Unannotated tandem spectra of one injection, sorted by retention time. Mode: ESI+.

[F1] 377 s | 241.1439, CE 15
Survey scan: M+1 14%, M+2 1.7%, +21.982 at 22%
Very strong at m/z 107.0787, 135.0818.
Strong at m/z 116.0626, 121.0616, 130.0681, 135.1186, 139.9557, 143.0874, 145.1037, 146.0751, 158.0713, 167.0026, 173.1352, 175.0164, 175.0754, 179.0884, 181.0895, 182.0851, 197.0634, 203.0888, 225.0890, 230.0887.

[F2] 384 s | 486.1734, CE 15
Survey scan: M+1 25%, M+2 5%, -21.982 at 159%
Very strong at m/z 310.1424.
Strong at m/z 311.1468.
Medium at m/z 313.2003.
Weak at m/z 469.2674.

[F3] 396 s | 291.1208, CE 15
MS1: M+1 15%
Very strong at m/z 109.0653, 121.0663, 128.0645, 129.0714, 131.0807, 137.0616, 156.9796, 162.0615, 163.0741, 173.0030, 180.0756, 183.1130, 191.0854, 195.0668, 237.8360, 245.1310, 260.0175, 261.8499, 275.1512.
Strong at m/z 126.9850, 162.9876, 166.1332.

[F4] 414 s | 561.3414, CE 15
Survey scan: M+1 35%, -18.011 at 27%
Very strong at m/z 561.3363.
Strong at m/z 386.3213, 387.2530.
Medium at m/z 152.0468, 173.1005, 195.0696, 207.1089, 211.1492, 350.2944, 350.3072, 367.2850, 372.1221, 387.2119, 389.2233, 389.2606, 395.0845, 402.9185, 411.2206, 512.7829, 523.2781, 543.3206, 545.3326.

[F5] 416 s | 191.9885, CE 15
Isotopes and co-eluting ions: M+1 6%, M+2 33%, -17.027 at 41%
Very strong at m/z 106.0399, 111.0000, 129.1259, 151.0567.
Strong at m/z 107.0483, 107.0727, 113.9413, 121.0668, 132.9055, 134.0601, 135.0438, 140.0616, 143.0658, 147.1211, 152.0527, 152.0595, 154.0159, 165.0655, 168.1534, 176.0618, 177.0698, 178.0762.

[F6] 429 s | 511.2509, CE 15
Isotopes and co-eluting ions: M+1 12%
Very strong at m/z 335.2193.
Strong at m/z 160.0387, 337.2375.
Medium at m/z 121.1043, 153.8938, 201.1636, 256.0741, 334.2384, 335.1660, 337.1965, 337.2300, 338.2400, 378.7112, 392.8011, 419.0612, 419.2488, 436.2225, 436.8407, 456.1539, 457.3887, 497.9162, 503.1515.

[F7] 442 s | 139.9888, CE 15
Very strong at m/z 116.9730, 125.1137.
Strong at m/z 118.1418, 130.8690.

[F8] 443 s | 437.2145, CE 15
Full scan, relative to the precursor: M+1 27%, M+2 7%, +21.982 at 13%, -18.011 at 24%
Very strong at m/z 105.0709, 125.1036, 129.0704, 135.1178, 139.0388, 153.0570, 163.0718, 180.0274, 201.1669, 218.0784, 220.8835, 229.0386, 261.2244, 263.1636, 289.2173, 289.6795, 319.2252, 359.8014, 437.2167.
Strong at m/z 191.1429, 225.0413, 235.1015.

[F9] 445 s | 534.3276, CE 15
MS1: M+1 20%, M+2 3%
Very strong at m/z 320.1350, 359.2174, 359.2246, 534.3207, 534.3337.
Strong at m/z 193.0533, 247.0944, 293.1588, 341.2024, 359.1549, 359.2513, 361.2108, 371.1302, 371.7681, 395.1495, 397.1498, 413.8687, 442.6726, 477.2911, 487.2627, 516.3264, 529.6847.

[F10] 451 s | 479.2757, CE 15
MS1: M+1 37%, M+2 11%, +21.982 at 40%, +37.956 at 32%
Very strong at m/z 438.2899.
Strong at m/z 225.1656, 269.2231, 303.1895, 304.2382, 306.1996, 307.2238, 309.2509, 315.9747, 320.0547, 331.2122, 398.4001, 414.9038, 438.3074, 462.1982, 465.2779.
Medium at m/z 185.0003, 187.7785, 204.0473, 441.1965, 461.2516, 479.2766.

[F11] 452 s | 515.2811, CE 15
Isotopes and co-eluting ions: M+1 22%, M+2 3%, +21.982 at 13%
Very strong at m/z 339.2495, 340.2592, 515.2853.
Strong at m/z 124.1533, 148.9799, 336.9164, 339.2585, 339.2807, 341.2112, 343.2226, 377.0274, 396.3803, 401.3380, 433.3132, 433.7930, 458.8908.
Medium at m/z 238.1576, 248.9841, 263.8206, 272.2424, 342.2022, 361.3355.

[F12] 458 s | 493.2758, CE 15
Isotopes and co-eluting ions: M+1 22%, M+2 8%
Very strong at m/z 493.2767.
Strong at m/z 475.2618, 475.2715.
Medium at m/z 155.0312, 317.2073, 319.2249, 391.1736, 420.2159, 435.2695, 476.2702, 477.2747.
Weak at m/z 240.9141, 319.2579, 320.2236, 389.2372, 406.2702, 419.1932, 419.7332, 425.1571, 435.2805, 438.7689, 475.2347.

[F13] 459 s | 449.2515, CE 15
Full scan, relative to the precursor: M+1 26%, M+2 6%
Very strong at m/z 449.2516.
Strong at m/z 431.2339, 431.2442, 432.2408.
Medium at m/z 347.1445, 432.2531, 440.4547.
Weak at m/z 165.0755, 175.1396, 181.1230, 188.0011, 192.0532, 200.1694, 213.1661, 234.7764, 275.1999, 320.1949, 347.9527, 348.1484, 393.2587, 431.8677, 432.0264.

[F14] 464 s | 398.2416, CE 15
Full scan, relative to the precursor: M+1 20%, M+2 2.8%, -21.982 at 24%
Very strong at m/z 398.2408.

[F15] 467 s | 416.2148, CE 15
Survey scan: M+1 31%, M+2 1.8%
Very strong at m/z 131.0851, 187.0783, 227.1495, 235.1446, 311.0849, 355.2266, 364.7461.
Strong at m/z 129.0704, 130.8423, 140.9820, 172.0928, 177.0914, 178.0175, 189.1656, 200.0304, 263.8513, 311.8371, 326.8351, 353.7698, 355.2111, 382.0995, 401.2334.

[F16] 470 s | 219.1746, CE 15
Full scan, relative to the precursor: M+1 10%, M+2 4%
Very strong at m/z 109.0765, 115.9681, 139.0970, 152.0905, 175.0990, 176.0491, 206.0877, 219.1770.
Strong at m/z 168.9229.

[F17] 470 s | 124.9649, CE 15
Very strong at m/z 125.0715.

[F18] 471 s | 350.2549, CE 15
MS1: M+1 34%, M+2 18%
Very strong at m/z 115.0944.
Strong at m/z 107.0838, 116.0600, 146.0937, 171.1196, 214.0283, 265.0707, 283.1985, 307.2466, 311.1241, 345.8927.
Medium at m/z 115.0577, 131.1616, 144.0890, 147.0818, 191.0350, 227.1789, 233.0475.

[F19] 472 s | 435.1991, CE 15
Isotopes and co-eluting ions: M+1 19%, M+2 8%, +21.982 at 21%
Very strong at m/z 171.9766, 259.1700, 346.9807, 409.2389.
Strong at m/z 140.1852, 168.2128, 191.0533, 246.7883, 258.8708, 263.9616, 269.8073, 277.0976, 301.0201, 302.8579, 349.7663, 373.9664, 382.4405, 389.7695, 403.0433, 405.3901, 407.9536, 410.1528.

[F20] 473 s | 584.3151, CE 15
Very strong at m/z 584.3177.
Medium at m/z 125.0946, 152.1989, 184.8904, 198.1352, 243.1207, 252.8498, 288.3381, 310.7132, 351.7503, 382.1765, 413.1896, 462.1265, 463.2525, 506.6950, 518.2755, 543.3192, 544.6697, 551.6232, 567.9581, 578.7910, 581.0851.

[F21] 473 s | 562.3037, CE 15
Very strong at m/z 562.2997.
Medium at m/z 113.0588, 213.0573, 278.8132, 278.9067, 331.1721, 335.0709, 335.7292, 337.2735, 342.7620, 405.4204, 410.9046, 419.2887, 451.2989, 456.7183, 457.0114, 490.7350, 513.4015, 522.0288, 534.1249, 538.0035, 544.2906.

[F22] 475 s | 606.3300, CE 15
Very strong at m/z 606.3285.
Weak at m/z 225.8382, 238.8776, 257.1334, 267.0907, 315.0875, 316.1391, 336.8359, 380.7381, 407.3372, 427.6948, 429.3225, 432.2922, 448.7850, 514.8345, 523.2679, 523.2867, 533.1232, 540.2637, 542.1061, 565.5186, 589.7734.

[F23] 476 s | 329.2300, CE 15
Very strong at m/z 171.1193, 171.8602, 172.1134, 173.1304, 257.1145.
Strong at m/z 135.9638, 136.9344, 148.0384, 178.8569, 196.1242, 203.1097, 291.1255, 313.2137.

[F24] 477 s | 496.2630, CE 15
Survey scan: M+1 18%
Very strong at m/z 496.2624.
Medium at m/z 433.3211.
Weak at m/z 148.9152, 203.1303, 205.0974, 217.2334, 221.1527, 254.7589, 290.8021, 297.7228, 302.8847, 303.0180, 303.8177, 317.6848, 340.2621, 365.4485, 383.0358, 388.3796, 403.3746, 406.4329, 410.8637, 477.6767.

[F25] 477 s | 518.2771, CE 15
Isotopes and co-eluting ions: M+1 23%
Very strong at m/z 518.2751.
Medium at m/z 111.0447, 156.9851, 250.0459, 347.1723, 377.8181, 385.1812, 471.2220, 482.7505.
Weak at m/z 133.9791, 168.0820, 287.2537, 303.1400, 303.1666, 314.1061, 319.1253, 330.9969, 331.1762, 386.3944, 397.8128, 403.2671, 501.9958.

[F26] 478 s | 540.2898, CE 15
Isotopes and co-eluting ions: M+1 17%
Very strong at m/z 540.2886.
Strong at m/z 288.3090.
Medium at m/z 126.9405, 192.0231, 213.1038, 227.8595, 234.8197, 257.2979, 264.9512, 267.8705, 296.8293, 298.1223, 319.1604, 339.8349, 341.3708, 342.2079, 349.2104, 399.3793, 432.3055, 444.9706, 453.1571, 501.3042.

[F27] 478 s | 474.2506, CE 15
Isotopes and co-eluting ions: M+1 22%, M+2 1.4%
Very strong at m/z 474.2451, 474.2544.
Strong at m/z 183.0906, 227.0845, 253.1582, 399.0211, 427.2476, 428.2554, 433.7775.
Medium at m/z 103.0548, 108.0545, 115.9635, 139.0054, 198.0551, 224.0395, 272.1989, 287.1370, 331.1748, 364.8703, 414.9291, 435.6866, 451.3194.

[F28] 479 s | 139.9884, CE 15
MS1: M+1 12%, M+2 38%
Very strong at m/z 100.9521.

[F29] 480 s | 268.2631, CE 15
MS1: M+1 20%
Very strong at m/z 128.8640, 143.9887, 146.9809, 150.9254, 156.8914, 207.1319, 208.9382, 217.8341, 218.9611, 225.0739, 226.8609, 228.8617, 243.1975, 243.2643, 245.2928, 251.7515, 255.0996, 259.3165, 260.7142, 263.7097, 268.2626.
Strong at m/z 204.0939.

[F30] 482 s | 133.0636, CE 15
Very strong at m/z 100.9572, 106.0652, 133.0636.

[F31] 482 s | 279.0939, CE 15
Very strong at m/z 137.9917, 201.0476.
Strong at m/z 128.0643, 131.0848, 134.1005, 155.0561, 171.8692, 185.0978, 197.0458, 197.9237, 198.9267, 198.9408, 202.0516, 211.1373, 227.1310, 239.1627, 279.0977.

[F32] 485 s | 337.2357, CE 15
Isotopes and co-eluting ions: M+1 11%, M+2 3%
Very strong at m/z 117.1006, 337.2359.
Strong at m/z 116.9100, 116.9445, 118.8892, 135.8920, 138.1794, 161.1308, 164.1821, 201.9861, 206.0220, 211.1035, 212.2674, 213.0422, 218.7771, 237.1394, 250.9561, 272.2748, 299.1841, 315.3033, 318.9285, 335.3497.

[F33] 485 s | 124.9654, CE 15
Very strong at m/z 124.3153.

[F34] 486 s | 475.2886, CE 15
Very strong at m/z 121.9308, 128.0645, 135.0027, 275.1111, 288.7778, 307.2243, 371.6795, 475.2865.
Strong at m/z 107.0512, 117.0715, 173.9448, 241.1037, 243.1581, 255.2676, 270.1570, 327.1398, 335.0693, 390.0746, 390.1308, 438.7170, 460.2831, 468.4392.

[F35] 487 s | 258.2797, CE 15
Very strong at m/z 136.9715, 159.1074, 173.1296, 187.1136.
Strong at m/z 122.0813, 131.0836, 135.1162, 144.0943, 151.0878, 196.9736.

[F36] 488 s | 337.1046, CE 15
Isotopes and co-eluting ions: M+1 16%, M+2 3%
Very strong at m/z 226.2881, 238.0849, 249.7890, 267.0314, 280.8307, 282.1773, 309.7356, 311.8447, 315.7353, 332.3307, 337.1006.
Strong at m/z 139.0104, 151.0084, 156.9315, 161.8400, 213.1637, 245.2520, 273.2362, 273.8100, 281.2148, 295.7584, 322.3476.

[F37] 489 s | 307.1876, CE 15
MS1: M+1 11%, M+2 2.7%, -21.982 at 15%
Very strong at m/z 152.1445, 152.1559, 156.8945, 159.1956, 161.0458, 211.8726, 235.1082.
Strong at m/z 125.9771, 178.0731, 190.0264, 194.1215, 199.7834, 209.8669, 233.0878, 256.1552.

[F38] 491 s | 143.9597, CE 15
Very strong at m/z 105.9528, 119.0862, 120.9641.

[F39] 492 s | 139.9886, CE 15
Very strong at m/z 108.9751, 121.0404, 121.1149, 137.8969.
Strong at m/z 105.8538, 108.9055, 116.9790.

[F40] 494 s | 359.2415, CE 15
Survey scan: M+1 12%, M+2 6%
Very strong at m/z 359.2404.
Weak at m/z 112.9937, 132.9819, 224.9132, 272.9253, 356.0511.

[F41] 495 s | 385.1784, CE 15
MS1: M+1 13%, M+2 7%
Very strong at m/z 110.1062, 174.1374, 186.9136, 269.2468.
Strong at m/z 116.0722, 182.8942, 221.0751, 238.0707, 255.2327, 285.1281, 285.8346, 324.6522, 329.2263, 347.1960.

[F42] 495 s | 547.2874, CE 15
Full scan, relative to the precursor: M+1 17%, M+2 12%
Very strong at m/z 321.1355, 345.0441, 371.2535, 383.3683.
Strong at m/z 184.8872, 277.2141, 343.7827, 346.0496, 360.7830, 371.2460, 372.2598, 375.2083, 395.2463, 419.0761, 431.2166, 461.9742, 466.1244, 475.1780, 547.2949.
Medium at m/z 218.0586, 418.7501.

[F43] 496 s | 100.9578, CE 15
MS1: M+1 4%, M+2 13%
Very strong at m/z 100.3299.

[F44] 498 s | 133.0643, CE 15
Very strong at m/z 117.9584, 124.9621.
Strong at m/z 127.0670, 133.0641.

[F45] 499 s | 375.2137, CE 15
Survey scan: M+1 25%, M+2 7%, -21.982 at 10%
Very strong at m/z 257.2303, 268.0666, 301.2289.
Strong at m/z 130.0610, 142.0761, 157.0411, 197.9440, 216.0279, 220.1201, 253.0482, 274.8521, 275.8561, 302.1029, 331.8049, 360.2327, 369.2935.

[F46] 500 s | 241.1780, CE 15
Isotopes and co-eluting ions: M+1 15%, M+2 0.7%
Very strong at m/z 100.9658, 114.8693, 117.8691, 133.9285, 142.0807, 161.9846, 164.1840, 166.0416, 167.9014, 169.9949, 172.0068, 172.0134, 173.0993, 194.1569, 201.9207, 208.7686, 213.1272, 221.9033, 223.1191, 228.8603, 232.2245, 233.1252.

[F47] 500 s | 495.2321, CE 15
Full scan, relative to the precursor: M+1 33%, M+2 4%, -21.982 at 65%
Very strong at m/z 227.1838, 249.0537, 288.9867, 310.6623, 318.1420, 377.2070, 415.2933, 462.7854, 469.3846, 489.8765, 495.2251, 495.2369.
Strong at m/z 126.0610, 198.1279, 233.0453, 296.7395, 299.0089, 383.0226, 423.2240, 450.4004, 457.2215, 477.2290.

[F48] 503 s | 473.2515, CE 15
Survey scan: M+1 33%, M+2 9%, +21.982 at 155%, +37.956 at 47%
Very strong at m/z 131.0870, 194.9749, 200.8690, 249.8107, 256.1096, 297.1802, 297.2304, 327.1053, 353.0150, 380.9857, 413.2024.
Strong at m/z 199.0771, 328.8602.

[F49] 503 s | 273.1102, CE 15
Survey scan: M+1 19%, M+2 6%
Very strong at m/z 125.8722, 125.9977, 143.0476, 163.1093, 191.9948, 216.1088, 243.1238, 247.0066.
Strong at m/z 159.0964.

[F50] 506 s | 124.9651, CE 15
Very strong at m/z 107.0574.
Strong at m/z 102.2325.

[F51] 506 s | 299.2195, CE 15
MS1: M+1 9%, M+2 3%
Very strong at m/z 107.8770, 115.1019, 117.0700, 123.1204, 136.8793, 165.1038, 176.0981, 217.1638, 222.9360, 230.1333, 240.1093, 240.1266.
Strong at m/z 106.0642, 110.1280, 141.9634, 209.8685, 253.8728.

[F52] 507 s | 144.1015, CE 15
Very strong at m/z 144.1019.
Strong at m/z 144.0832.

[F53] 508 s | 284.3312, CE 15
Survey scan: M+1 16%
Very strong at m/z 284.3304.
Medium at m/z 114.1327, 141.1324, 174.0984, 186.1353, 190.9737, 193.0227, 221.0589, 224.8613, 274.2827.
Weak at m/z 124.9204, 125.8510, 129.8364, 136.0754, 174.8652, 189.9103, 221.1451, 225.2117, 229.1441, 246.1462, 253.7826, 270.0974.

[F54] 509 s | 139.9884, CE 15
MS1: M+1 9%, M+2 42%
Very strong at m/z 101.0646, 116.9716, 137.9534.

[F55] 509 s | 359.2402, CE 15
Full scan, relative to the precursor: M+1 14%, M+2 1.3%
Very strong at m/z 359.2406.
Medium at m/z 159.1179, 166.9765, 179.0866, 183.8977, 208.9087, 209.1314, 235.0538, 254.1815, 256.9623, 284.2354.
Weak at m/z 289.1239.

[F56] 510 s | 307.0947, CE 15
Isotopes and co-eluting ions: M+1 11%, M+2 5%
Very strong at m/z 142.9574, 156.1360, 161.9929, 183.0775, 210.0896, 222.1065, 248.0979, 250.0639.
Strong at m/z 232.0220, 264.8059.

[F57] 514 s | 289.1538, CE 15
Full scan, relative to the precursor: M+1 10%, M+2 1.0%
Very strong at m/z 123.0546, 132.9829, 151.1271, 172.1158, 262.0920.
Strong at m/z 136.0797, 145.1003, 152.1242, 209.1279, 224.2286, 230.1614, 233.1096, 277.0958.

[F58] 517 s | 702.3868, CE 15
Very strong at m/z 702.3825.
Medium at m/z 175.1105, 192.0466, 235.1507, 236.8917, 307.7871, 358.7666, 413.2647, 417.9610, 433.2633, 445.6828, 473.7426, 505.5596, 578.4863, 591.8362, 597.0414, 613.3527, 615.5611, 651.5984, 655.0288, 674.3608, 679.7120.

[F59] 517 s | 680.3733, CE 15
Very strong at m/z 680.3715.
Medium at m/z 405.2094, 461.1850, 614.8389, 615.3253, 633.2424, 647.3846, 659.3823, 669.5558.
Weak at m/z 106.9503, 200.8667, 232.9444, 316.0543, 384.3546, 407.2136, 449.2345, 507.3036, 521.4263, 523.2722, 593.5807, 612.3253, 641.0907.

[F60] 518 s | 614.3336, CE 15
Very strong at m/z 614.3346.
Weak at m/z 105.0723, 155.0661, 248.9079, 257.1391, 303.1475, 315.1561, 325.8070, 331.1690, 331.1754, 347.1623, 375.2043, 391.3315, 441.7362, 507.2752, 536.8033, 548.2893, 552.3614, 554.2862, 581.8436, 604.1973, 611.3237.

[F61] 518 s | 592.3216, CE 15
Very strong at m/z 592.3212.
Weak at m/z 106.0728, 140.9587, 215.0923, 271.1538, 277.9844, 287.1461, 315.1725, 328.8368, 331.1755, 361.1864, 376.0721, 380.7811, 392.1966, 463.7563, 479.2360, 494.2553, 507.2710, 523.1482, 559.0546, 577.3203, 579.8364.

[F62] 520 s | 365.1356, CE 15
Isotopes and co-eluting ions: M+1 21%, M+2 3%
Very strong at m/z 365.1346.
Medium at m/z 283.2338.
Weak at m/z 105.0313, 127.1113, 143.0436, 145.1472, 184.8910, 197.8618, 207.9174, 240.1624, 243.0972, 254.7255, 254.8014, 280.1499, 298.9149, 299.0584, 307.0910, 327.3260, 343.1266, 355.0538, 356.0592, 362.1749.

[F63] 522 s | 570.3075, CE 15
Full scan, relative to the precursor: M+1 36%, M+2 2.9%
Very strong at m/z 570.3066.
Strong at m/z 178.9468, 215.1310, 252.9125, 530.2593.
Medium at m/z 106.0473, 111.0429, 200.8594, 211.0028, 285.9994, 311.3878, 347.2274, 347.8273, 357.9711, 364.1272, 438.0942, 444.7432, 449.8507, 471.1842, 511.4195, 530.6959, 542.9787.

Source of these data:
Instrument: Waters SYNAPT G2-S
